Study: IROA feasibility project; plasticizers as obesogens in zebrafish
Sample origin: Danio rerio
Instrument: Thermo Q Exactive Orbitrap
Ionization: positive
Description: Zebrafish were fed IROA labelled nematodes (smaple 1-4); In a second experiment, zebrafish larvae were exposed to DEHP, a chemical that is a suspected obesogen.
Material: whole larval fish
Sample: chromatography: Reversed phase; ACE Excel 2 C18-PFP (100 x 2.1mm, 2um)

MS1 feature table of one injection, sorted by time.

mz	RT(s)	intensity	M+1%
71.037	2	5.2e4	-
125.082	3	1.3e5	-
155.974	4	3.9e5	-
140.057	4	3.1e5	-
246.861	4	2.8e5	-
113.007	4	2.6e5	-
137.057	4	2.2e5	-
225.991	4	1.6e5	-
103.062	4	1.6e5	-
121.051	4	1.2e5	-
84.055	4	7.5e4	-
438.266	4	4.0e5	-
216.649	4	1.8e5	-
121.966	4	1.7e5	-
85.051	4	1.4e5	-
85.076	4	1.3e5	-
209.946	4	1.3e5	-
155.985	4	5.7e4	-
242.283	4	3.5e5	-
360.323	4	2.4e5	-
143.081	4	1.5e5	-
165.113	4	1.3e5	-
120.015	4	1.0e5	-
130.533	4	8.2e4	-
122.964	4	3.5e5	-
77.001	4	3.4e5	-
91.008	4	2.9e5	-
102.509	4	2.6e5	-
78.501	4	2.6e5	-
226.012	4	2.5e5	-
91.005	4	2.4e5	-
92.503	4	2.3e5	-
213.982	4	2.1e5	-
119.523	4	1.7e5	-
125.071	4	1.6e5	-
133.927	4	1.5e5	-
104.512	4	1.5e5	-
116.107	4	1.5e5	-
73.076	4	1.3e5	-
97.076	4	1.1e5	-
88.004	4	1.1e5	-
228.007	4	1.1e5	-
330.916	4	1.1e5	-
70.991	4	9.5e4	-
117.959	4	9.4e4	-
94.065	4	5.0e4	-
305.898	4	4.1e5	-
158.972	4	3.9e5	-
127.961	4	3.8e5	-
259.893	4	3.8e5	-
185.982	4	3.5e5	-
104.030	4	3.5e5	-
114.964	4	3.5e5	-
168.988	4	3.5e5	-
234.956	4	3.2e5	-
193.929	4	3.2e5	-
72.937	4	3.2e5	-
96.961	4	3.2e5	-
119.025	4	3.0e5	-
188.978	4	3.0e5	-
329.917	4	2.8e5	-
136.468	4	2.6e5	-
163.491	4	2.5e5	-
160.964	4	2.5e5	-
72.081	4	2.5e5	-
142.991	4	2.5e5	-
132.531	4	2.4e5	-
79.997	4	2.4e5	-
102.532	4	2.3e5	-
201.991	4	2.2e5	-
113.518	4	2.2e5	-
86.506	4	2.1e5	-
96.515	4	1.9e5	-
100.032	4	1.8e5	-
138.980	4	1.8e5	-
145.972	4	1.7e5	-
91.024	4	1.5e5	-
108.015	4	1.5e5	-
78.498	4	1.1e5	-
83.517	4	8.2e4	-
118.028	4	7.9e4	-
208.039	4	7.3e4	-
94.546	4	4.9e4	-
130.522	4	3.4e5	-
147.970	4	2.3e5	-
138.495	4	1.5e5	-
198.209	4	1.2e5	-
126.987	4	9.9e4	-
156.975	4	8.9e4	-
119.013	5	3.0e5	-
195.993	5	1.7e5	-
149.988	5	1.6e5	-
169.998	5	1.4e5	-
223.987	5	1.4e5	19
128.971	5	1.3e5	-
276.896	5	9.4e4	-
162.002	5	6.2e4	-
156.966	5	1.5e5	-
126.972	5	1.4e5	-
226.974	5	1.0e5	-
